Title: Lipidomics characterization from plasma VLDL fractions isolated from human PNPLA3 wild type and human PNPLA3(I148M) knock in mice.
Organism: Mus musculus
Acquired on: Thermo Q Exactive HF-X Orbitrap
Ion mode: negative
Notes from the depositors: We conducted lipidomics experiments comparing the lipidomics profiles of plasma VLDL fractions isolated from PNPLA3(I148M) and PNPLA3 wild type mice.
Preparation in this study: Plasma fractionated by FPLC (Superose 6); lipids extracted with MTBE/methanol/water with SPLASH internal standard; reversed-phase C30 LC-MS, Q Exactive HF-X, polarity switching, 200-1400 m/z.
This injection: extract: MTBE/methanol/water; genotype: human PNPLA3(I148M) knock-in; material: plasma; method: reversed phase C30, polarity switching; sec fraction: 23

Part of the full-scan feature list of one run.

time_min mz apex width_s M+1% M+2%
3.72 644.8032 5.5e4 8 - -
3.73 490.8588 6.8e4 10 - -
3.73 540.9235 6.2e4 35 - -
3.73 494.8527 5.5e4 36 - -
3.73 556.8716 5.5e4 10 - -
3.73 472.9105 5.2e4 11 - -
3.75 356.9141 6.1e4 71 - -
3.75 242.1766 5.2e4 5 - -
3.75 239.0671 5.0e4 11 - -
3.76 352.8544 6.4e4 4 - -
3.76 362.9411 5.3e4 4 - -
3.79 249.0063 2.0e5 10 - -
3.79 235.9192 6.0e4 32 - -
3.81 248.9494 1.6e5 15 - -
3.81 480.9607 6.2e4 48 - -
3.81 548.8823 5.2e4 6 - -
3.85 248.9450 1.8e5 10 - -
3.85 224.9447 9.5e4 16 - -
3.87 680.4153 1.2e5 16 - -
3.87 212.9789 6.8e4 33 - -
3.88 346.9970 6.3e4 11 - -
3.88 316.0964 5.4e4 9 - -
3.90 248.8300 8.1e4 25 - -
3.91 492.8558 6.5e4 33 - -
3.91 242.1767 5.6e4 5 - -
3.91 294.1795 4.9e4 6 - -
3.93 245.9890 4.9e4 7 - -
3.93 224.8951 4.9e4 10 - -
3.94 471.9429 5.5e4 6 - -
3.96 376.0678 4.9e4 6 - -
3.99 316.9612 5.0e4 15 - -
4.04 224.9472 9.4e4 12 - -
4.04 642.8072 6.6e4 72 - -
4.06 616.8700 7.4e4 41 - -
4.06 532.9315 6.0e4 12 - -
4.07 424.8886 1.5e5 61 - -
4.07 285.9089 1.3e5 4 - -
4.07 250.9806 8.5e4 25 - -
4.07 390.8219 6.7e4 9 - -
4.07 602.8533 5.2e4 14 - -
4.09 225.7955 7.6e4 25 - -
4.09 534.9312 6.4e4 18 - -
4.12 586.8380 7.7e4 25 - -
4.12 380.9310 6.4e4 44 - -
4.15 844.9481 7.5e4 75 - -
4.16 590.8978 4.9e4 11 - -
4.16 658.8203 4.9e4 11 - -
4.18 301.5246 5.7e4 16 - -
4.19 262.9895 7.2e4 19 - -
4.21 486.9521 6.8e4 53 - -
4.21 244.0553 6.5e4 27 - -
4.21 249.1161 6.4e4 10 - -
4.21 248.8270 6.1e4 7 - -
4.21 219.0984 5.5e4 6 - -
4.24 222.8976 6.6e4 8 - -
4.24 572.8227 5.0e4 5 - -
4.25 229.0081 6.2e4 40 - -
4.25 636.8774 4.9e4 12 - -
4.28 540.9235 5.7e4 4 - -
4.28 346.9971 4.9e4 11 - -
4.30 235.9192 5.2e4 12 - -
4.31 584.8411 5.3e4 23 - -
4.33 338.2707 1.6e5 7 - -
4.33 452.9233 5.7e4 16 - -
4.34 554.9386 6.0e4 8 - -
4.34 576.8826 5.3e4 12 - -
4.36 371.8763 9.3e4 70 - -
4.36 460.8919 6.7e4 12 - -
4.37 239.9029 6.9e4 13 - -
4.37 658.8198 5.7e4 5 - -
4.37 301.5255 5.6e4 36 - -
4.37 588.8353 4.9e4 17 - -
4.39 224.9460 1.2e5 46 - -
4.39 348.8578 1.1e5 13 - -
4.39 362.8758 1.0e5 6 - -
4.39 356.8881 7.0e4 42 - -
4.39 212.9647 5.9e4 18 - -
4.39 249.2140 5.4e4 9 - -
4.39 204.9565 5.1e4 18 - -
4.40 250.9808 1.0e5 12 - -
4.40 632.8827 5.0e4 15 - -
4.42 508.8933 7.1e4 62 - -
4.42 556.8712 6.9e4 14 - -
4.42 224.8033 5.6e4 13 - -
4.43 249.1192 6.1e4 26 - -
4.45 590.8974 6.8e4 13 - -
4.48 248.8299 7.5e4 13 - -
4.48 486.9522 6.3e4 31 - -
4.49 242.1766 7.5e4 45 - -
4.52 248.9370 1.1e5 13 - -
4.52 356.9140 6.6e4 18 - -
4.54 514.8944 5.3e4 35 - -
4.57 247.1055 7.4e4 22 - -
4.58 346.9969 5.2e4 12 - -
4.60 466.9449 9.4e4 81 - -
4.60 326.2703 8.6e4 11 - -
4.61 540.9239 8.1e4 26 - -
4.61 573.8910 5.7e4 4 - -
4.70 371.1191 5.8e4 6 - -
4.71 584.8409 7.5e4 25 - -
4.73 248.8290 7.4e4 18 - -
4.73 490.8587 6.1e4 32 - -
4.73 480.9605 5.2e4 16 - -
4.74 248.9494 1.8e5 44 - -
4.74 227.0281 7.6e4 30 - -
4.74 349.8735 7.2e4 30 - -
4.74 224.8034 6.7e4 7 - -
4.74 638.8133 6.1e4 18 - -
4.74 316.0964 5.3e4 14 - -
4.74 553.8809 4.9e4 8 - -
4.76 236.9297 1.9e5 8 - -
4.76 250.9807 1.0e5 8 - -
4.76 348.8577 9.6e4 14 - -
4.76 285.9092 9.3e4 25 - -
4.76 362.8759 9.0e4 21 - -
4.76 239.9029 7.7e4 8 - -
4.76 225.7954 5.5e4 22 - -
4.76 585.9096 5.5e4 16 - -
4.77 426.8863 8.4e4 74 - -
4.77 556.8709 6.3e4 19 - -
4.77 249.1166 6.3e4 9 - -
4.77 504.8769 5.1e4 12 - -
4.79 208.0726 7.8e4 85 - -
4.79 356.9141 6.0e4 15 - -
4.80 534.9315 7.4e4 51 - -
4.80 212.9790 5.9e4 53 - -
4.83 249.2142 6.6e4 10 - -
4.85 248.7301 1.0e5 48 - -
4.85 668.8409 6.6e4 12 - -
4.88 456.8980 9.7e4 31 - -
4.88 356.8881 5.1e4 12 - -
4.91 249.0087 1.4e5 21 - -
4.91 576.8826 7.9e4 49 - -
4.91 376.0681 5.2e4 27 - -
4.92 522.9102 7.6e4 70 - -
4.92 540.9238 6.6e4 16 - -
4.92 548.8824 5.9e4 25 - -
4.94 642.8070 8.4e4 122 - -
4.94 248.8304 7.0e4 21 - -
4.95 380.9309 6.0e4 11 - -
4.97 219.0984 7.2e4 73 - -
4.98 390.8217 6.4e4 8 - -
4.98 572.8217 5.6e4 6 - -
5.01 346.9977 5.8e4 18 - -
5.01 666.8445 5.7e4 9 - -
5.01 245.9890 5.4e4 13 - -
5.01 636.8772 5.2e4 12 - -
5.03 582.9092 9.3e4 30 - -
5.04 494.8530 6.7e4 48 - -
5.04 480.9604 5.9e4 12 - -
5.04 621.8679 5.7e4 24 - -
5.04 247.7946 5.7e4 101 - -
5.04 371.1190 5.4e4 6 - -
5.04 573.8911 5.3e4 6 - -
5.04 644.8044 5.0e4 21 - -
5.06 506.8721 7.1e4 72 - -
5.07 638.8131 7.6e4 27 - -
5.07 670.8383 5.2e4 4 - -
5.09 538.9265 1.3e5 47 - -
5.09 272.0508 7.3e4 8 - -
5.10 505.9036 5.0e4 7 - -
5.12 624.8587 1.2e5 60 - -
5.12 472.9108 5.2e4 24 - -
5.13 514.8939 7.4e4 33 - -
5.15 304.9142 6.2e4 6 - -
5.15 357.0906 5.3e4 6 - -
5.15 229.0082 5.0e4 4 - -
5.16 244.0554 6.1e4 59 - -
5.17 248.7306 8.9e4 12 - -
5.19 249.1186 6.7e4 21 - -
5.19 301.5245 5.1e4 13 - -
5.20 349.8734 6.9e4 15 - -
5.20 235.9192 6.0e4 42 - -
5.23 224.9471 7.9e4 6 - -
5.25 245.9890 5.5e4 8 - -
5.25 229.0080 5.2e4 17 - -
5.26 346.8847 6.8e4 5 - -
5.26 251.0917 6.0e4 7 - -
5.26 250.1603 6.0e4 12 - -
5.26 480.9604 5.5e4 13 - -
5.26 396.8918 5.2e4 12 - -
5.28 247.7946 6.7e4 8 - -
5.28 494.8527 5.2e4 17 - -
5.31 346.9970 7.6e4 14 - -
5.31 571.8934 5.4e4 8 - -
5.35 224.9480 8.6e4 12 - -
5.37 224.8033 5.9e4 15 - -
5.38 248.8298 8.3e4 16 - -
5.40 600.9192 5.0e4 11 - -
5.41 272.0509 5.6e4 29 - -
5.41 688.7875 5.4e4 7 - -
5.43 227.0281 6.0e4 37 - -
5.43 362.8761 5.7e4 31 - -
5.43 584.8413 5.4e4 19 - -
5.44 212.9647 6.9e4 27 - -
5.44 522.9100 6.9e4 23 - -
5.44 249.0142 6.2e4 14 - -
5.44 540.9238 4.9e4 13 - -
5.46 452.9233 8.1e4 65 - -
5.46 248.9325 7.3e4 12 - -
5.46 356.9140 5.8e4 13 - -
5.49 236.9298 1.6e5 7 - -
5.49 250.9806 1.0e5 17 - -
5.49 371.1190 6.9e4 15 - -
5.49 247.7944 5.6e4 19 - -
5.50 534.9311 9.0e4 28 - -
5.50 242.1765 7.3e4 28 - -
5.50 588.8352 7.1e4 37 - -
5.50 250.1603 6.1e4 19 - -
5.50 553.8800 5.1e4 8 - -
5.52 460.8920 6.4e4 47 - -
5.52 576.8825 6.1e4 7 - -
5.55 249.0097 1.2e5 5 - -
5.55 249.1186 6.5e4 28 - -
5.59 224.9436 1.1e5 10 - -
5.59 249.2142 6.3e4 7 - -
5.59 248.8271 6.1e4 12 - -
5.61 248.7298 8.5e4 14 - -
5.62 621.8676 7.2e4 11 - -
5.64 371.8762 7.3e4 29 - -
5.65 248.9493 2.0e5 58 - -
5.65 248.9325 7.9e4 8 - -
5.65 362.8759 6.2e4 9 - -
5.65 548.8829 5.8e4 46 - -
5.68 212.9790 6.5e4 33 - -
5.69 208.0726 7.9e4 11 - -
5.69 239.9029 6.7e4 18 - -
5.72 572.8218 6.6e4 9 - -
5.72 230.9560 6.6e4 16 - -
5.74 346.8843 7.1e4 8 - -
5.74 349.8732 6.2e4 17 - -
5.74 668.8417 5.8e4 20 - -
5.74 573.8909 5.7e4 31 - -
5.74 288.9363 5.5e4 6 - -
5.75 294.9538 5.1e4 12 - -
5.77 219.0984 5.8e4 27 - -
5.78 576.8825 4.9e4 11 - -
5.80 304.9145 7.6e4 39 - -
5.80 316.0964 5.8e4 33 - -
5.80 262.9893 5.4e4 4 - -
5.81 285.9093 7.3e4 55 - -
5.81 588.8360 5.9e4 7 - -
5.81 393.9435 5.4e4 15 - -
5.81 636.8774 5.3e4 11 - -
5.83 514.8935 9.4e4 25 - -
5.83 362.9414 6.3e4 10 - -
5.84 230.0417 5.7e4 9 - -
5.84 540.9240 5.4e4 14 - -
5.86 248.9448 2.0e5 7 - -
5.86 844.9485 6.2e4 31 - -
5.87 224.9466 9.5e4 9 - -
5.89 235.9192 5.4e4 17 - -
5.92 248.9381 1.7e5 9 - -
5.92 371.1189 6.9e4 10 - -
5.92 380.9314 5.6e4 10 - -
5.93 249.2146 7.1e4 6 - -
5.93 362.8758 6.4e4 8 - -
5.95 392.8198 6.8e4 44 - -
5.95 490.8588 5.2e4 10 - -
5.95 505.9037 5.0e4 8 - -
5.96 325.1845 9.6e4 181 - -
5.96 349.8734 6.3e4 10 - -
5.98 426.8864 5.3e4 13 - -
6.01 224.9440 1.2e5 20 - -
6.01 272.0507 5.6e4 19 - -
6.01 243.0604 4.9e4 15 - -
6.05 249.1182 7.5e4 23 - -
6.05 522.9100 5.4e4 25 - -
6.07 346.8598 7.4e4 7 - -
6.07 508.8929 7.3e4 61 - -
6.07 248.8273 6.3e4 17 - -
6.07 348.8825 5.7e4 6 - -
6.08 316.0961 7.4e4 7 - -
6.08 250.9805 6.7e4 18 - -
6.11 294.9539 6.1e4 32 - -
6.11 348.8572 6.0e4 33 - -
6.11 242.1765 5.5e4 7 - -
6.11 229.0080 5.4e4 15 - -
6.13 248.8301 7.6e4 40 - -
6.13 249.1191 6.5e4 10 - -
6.13 371.8764 6.3e4 20 - -
6.13 576.8825 6.0e4 7 - -
6.14 636.8770 5.3e4 4 - -
6.16 285.9092 6.1e4 10 - -
6.17 230.9560 7.4e4 20 - -
6.18 353.9549 5.1e4 16 - -
6.20 346.8843 6.7e4 20 - -
6.21 346.8599 6.9e4 4 - -
6.23 223.7977 7.4e4 17 - -
6.23 225.7953 5.6e4 8 - -
6.23 219.0984 5.2e4 12 - -
6.26 371.1188 7.2e4 16 - -
6.26 480.9604 5.8e4 8 - -
6.27 235.9192 6.1e4 14 - -
6.29 212.8816 1.2e5 8 - -
6.29 304.9143 6.5e4 19 - -
6.29 212.9790 6.2e4 26 - -
6.30 248.9451 2.0e5 4 - -
6.30 349.8735 7.8e4 12 - -
6.30 380.9311 6.4e4 11 - -
6.30 227.9071 6.0e4 8 - -
6.32 224.9464 9.6e4 9 - -
6.32 225.9083 9.1e4 16 - -
6.32 357.9047 7.6e4 53 - -
6.32 347.8760 7.1e4 36 - -
6.33 426.8860 6.2e4 12 - -
6.33 668.8424 5.0e4 10 - -
6.35 285.9090 7.6e4 10 - -
6.36 353.9550 6.9e4 6 - -
6.38 224.9422 1.1e5 19 - -
6.38 362.8759 5.6e4 10 - -
6.39 446.9062 1.1e5 20 - -
6.39 262.9896 6.2e4 28 - -
6.41 249.0088 1.5e5 3 - -
6.41 346.9975 7.4e4 30 - -
6.41 514.8944 5.4e4 11 - -
6.42 239.0671 6.0e4 20 - -
6.45 346.8847 6.9e4 6 - -
6.45 201.0987 5.4e4 7 - -
6.47 571.8933 7.7e4 26 - -
6.48 236.9300 1.4e5 4 - -
6.48 587.9059 6.8e4 9 - -
6.48 225.9082 6.2e4 12 - -
6.48 590.8310 5.6e4 21 - -
6.50 484.9551 1.5e5 79 - -
6.50 642.8073 1.2e5 78 - -
6.50 471.9426 5.2e4 13 - -
6.50 243.0606 5.1e4 19 - -
6.51 540.9236 1.1e5 21 - -
6.51 251.0916 7.9e4 12 - -
6.51 248.8267 7.4e4 19 - -
6.51 384.9484 7.0e4 13 - -
6.51 526.8164 5.2e4 10 - -
6.53 538.9266 2.0e5 59 - -
6.53 652.8290 2.0e5 76 - -
6.53 540.8577 1.5e5 90 - -
6.53 552.9424 1.4e5 24 - -
6.53 602.8539 1.3e5 48 - -
6.53 492.8562 1.2e5 66 - -
6.53 688.7867 1.1e5 28 - -
6.53 508.8927 9.5e4 34 - -
6.53 644.8048 9.4e4 25 - -
6.53 460.8917 8.9e4 27 - -
6.53 304.9144 8.0e4 7 - -
6.53 242.1765 7.0e4 12 - -
6.54 554.8740 1.9e5 78 - -
6.54 650.8314 7.7e4 9 - -
6.54 294.9539 7.3e4 14 - -
6.54 376.0679 7.2e4 10 - -
6.54 540.8336 5.9e4 32 - -
6.54 686.7900 5.8e4 14 - -
6.54 660.8171 5.3e4 10 - -
6.56 224.9455 1.3e5 18 - -
6.56 584.8409 1.0e5 19 - -
6.56 600.9190 9.4e4 18 - -
6.56 554.9390 8.8e4 65 - -
6.56 522.9099 7.8e4 23 - -
6.56 607.8517 7.7e4 21 - -
6.56 219.0983 6.9e4 23 - -
6.56 566.8923 6.1e4 12 - -
6.57 568.8930 1.9e5 64 - -
6.57 456.8978 1.3e5 20 - -
6.57 458.8948 1.2e5 75 - -
6.58 538.8611 2.0e5 77 - -
6.58 301.5246 5.0e4 12 - -
6.61 550.8804 1.9e5 51 - -
6.61 640.8101 1.8e5 51 - -
6.61 582.9091 1.6e5 33 - -
6.61 248.8289 1.1e5 22 - -
6.61 486.9522 9.3e4 72 - -
6.61 249.2144 7.9e4 4 - -
6.61 530.9342 5.9e4 14 - -
6.63 249.0233 1.3e5 45 - -
6.63 354.3020 1.2e5 5 - -
6.63 576.8824 1.1e5 70 - -
6.63 494.8528 8.7e4 58 - -
6.63 574.8181 6.3e4 16 - -
6.64 534.8670 6.4e4 13 - -
6.66 506.8968 2.0e5 71 - -
6.66 670.8380 8.8e4 39 - -
6.66 359.1083 7.0e4 17 - -
6.66 838.9485 6.5e4 20 - -
6.66 396.8915 6.5e4 8 - -
6.67 844.9483 9.1e4 42 - -
6.67 514.8936 8.7e4 14 - -
6.67 508.8691 8.0e4 32 - -
6.67 480.9604 7.3e4 10 - -
6.67 602.9159 6.9e4 12 - -
6.69 536.9295 1.9e5 20 - -
6.69 668.8418 1.0e5 24 - -
6.69 548.8826 9.1e4 25 - -
6.70 452.9234 1.0e5 5 - -
6.70 353.9549 8.0e4 90 - -
6.72 621.8681 8.7e4 79 - -
6.72 505.9034 7.2e4 6 - -
6.72 692.7808 5.8e4 10 - -
6.75 236.9298 1.1e5 12 - -
6.75 230.0416 6.4e4 7 - -
6.76 224.9419 1.3e5 26 - -
6.76 634.8807 1.2e5 30 - -
